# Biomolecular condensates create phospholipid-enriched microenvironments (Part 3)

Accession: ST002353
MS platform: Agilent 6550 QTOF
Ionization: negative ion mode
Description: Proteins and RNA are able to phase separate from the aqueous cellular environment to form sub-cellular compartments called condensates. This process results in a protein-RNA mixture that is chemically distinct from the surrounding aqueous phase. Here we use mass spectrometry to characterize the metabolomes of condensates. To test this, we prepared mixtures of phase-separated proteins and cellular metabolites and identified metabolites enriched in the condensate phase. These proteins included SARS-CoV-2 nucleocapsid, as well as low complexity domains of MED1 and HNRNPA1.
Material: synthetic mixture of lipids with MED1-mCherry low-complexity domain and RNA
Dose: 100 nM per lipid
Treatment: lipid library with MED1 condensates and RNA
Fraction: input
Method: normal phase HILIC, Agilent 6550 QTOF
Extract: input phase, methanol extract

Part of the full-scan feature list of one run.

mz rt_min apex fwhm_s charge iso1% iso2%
344.998 0.60 2.4e6 5 1 18 18
252.015 0.60 1.4e6 5 - - -
116.929 0.60 1.3e6 7 - - -
341.999 0.60 1.1e6 5 1 14 -
267.015 0.60 8.0e5 5 1 19 -
253.001 0.60 6.9e5 5 1 11 -
340.001 0.60 5.1e5 5 1 25 -
304.010 0.60 2.3e5 5 - - -
688.997 0.60 2.2e5 3 - - -
249.999 0.60 2.1e5 4 - - -
168.980 0.60 1.9e5 4 - - -
117.929 0.60 1.4e5 8 - - -
359.990 0.60 1.4e5 4 - - -
356.040 0.60 1.3e5 11 - - -
223.024 0.60 1.1e5 6 - - -
158.939 0.60 1.1e5 14 - - -
134.895 0.60 1.0e5 3 - - -
125.996 0.60 9.2e4 4 - - -
126.905 0.60 7.3e4 6 - - -
289.000 0.60 6.3e4 4 - - -
233.020 0.60 5.9e4 4 - - -
114.934 0.60 5.5e4 6 - - -
405.023 0.60 5.5e4 5 - - -
234.005 0.61 6.1e6 5 1 9 2
326.031 0.61 5.5e6 7 1 16 3
190.015 0.61 1.7e6 5 1 11 -
417.072 0.61 9.3e5 8 1 34 -
391.009 0.61 8.6e5 15 1 24 7
59.014 0.61 7.7e5 17 - - -
418.032 0.61 6.1e5 5 1 20 -
282.040 0.61 4.9e5 8 1 19 -
316.044 0.61 4.2e5 9 - - -
305.099 0.61 3.6e5 15 1 13 -
358.056 0.61 3.5e5 10 1 21 -
139.004 0.61 3.4e5 15 1 12 -
285.989 0.61 3.1e5 10 1 17 -
162.020 0.61 3.0e5 5 - - -
255.233 0.61 2.9e5 16 1 19 -
374.015 0.61 2.2e5 7 1 21 -
358.020 0.61 2.2e5 8 - - -
266.030 0.61 1.8e5 7 - - -
360.035 0.61 1.7e5 6 - - -
376.030 0.61 1.6e5 6 - - -
332.005 0.61 1.6e5 6 - - -
636.089 0.61 1.5e5 15 1 46 -
146.025 0.61 1.4e5 6 - - -
607.133 0.61 1.4e5 11 - - -
639.092 0.61 1.4e5 17 - - -
349.001 0.61 1.4e5 15 - - -
172.998 0.61 1.3e5 15 - - -
650.099 0.61 1.2e5 6 - - -
208.025 0.61 1.1e5 6 - - -
300.051 0.61 1.1e5 12 - - -
248.020 0.61 1.0e5 14 - - -
225.005 0.61 1.0e5 8 - - -
219.488 0.61 9.1e4 7 - - -
164.035 0.61 9.0e4 6 - - -
165.020 0.61 9.0e4 14 - - -
264.015 0.61 8.3e4 6 - - -
388.031 0.61 8.3e4 12 - - -
206.011 0.61 7.6e4 14 - - -
386.087 0.61 7.4e4 13 - - -
269.248 0.61 7.4e4 15 - - -
658.066 0.61 7.1e4 16 - - -
578.078 0.61 6.8e4 13 - - -
390.046 0.61 6.7e4 4 - - -
115.921 0.61 6.7e4 14 - - -
209.011 0.61 6.5e4 5 - - -
435.082 0.61 6.3e4 13 - - -
190.998 0.61 6.2e4 13 - - -
377.021 0.61 6.1e4 7 - - -
254.044 0.61 6.1e4 8 - - -
295.039 0.61 6.0e4 4 - - -
433.065 0.61 5.7e4 8 - - -
359.017 0.61 5.6e4 11 - - -
389.016 0.61 5.5e4 15 - - -
130.945 0.61 5.5e4 14 - - -
173.996 0.61 5.3e4 14 - - -
241.217 0.61 5.2e4 15 - - -
390.013 0.61 5.2e4 4 - - -
324.032 0.61 5.1e4 4 - - -
400.030 0.61 5.0e4 12 - - -
329.035 0.61 4.7e4 15 - - -
454.001 0.61 4.7e4 6 - - -
364.030 0.61 4.5e4 4 - - -
313.065 0.63 2.2e5 16 1 17 -
449.098 0.63 7.4e4 12 - - -
333.037 0.63 6.3e4 15 - - -
431.087 0.63 4.5e4 13 - - -
194.906 0.65 2.0e5 15 - - -
292.891 0.65 1.1e5 15 - - -
641.089 0.65 5.6e4 16 - - -
232.925 0.66 5.0e5 15 - - -
172.958 0.66 1.9e5 16 - - -
292.945 0.66 9.0e4 15 - - -
233.924 0.66 7.9e4 15 - - -
72.993 0.66 4.6e4 14 - - -
335.046 0.68 9.4e4 15 - - -
309.170 0.68 9.0e4 15 - - -
94.995 0.68 8.4e4 15 - - -
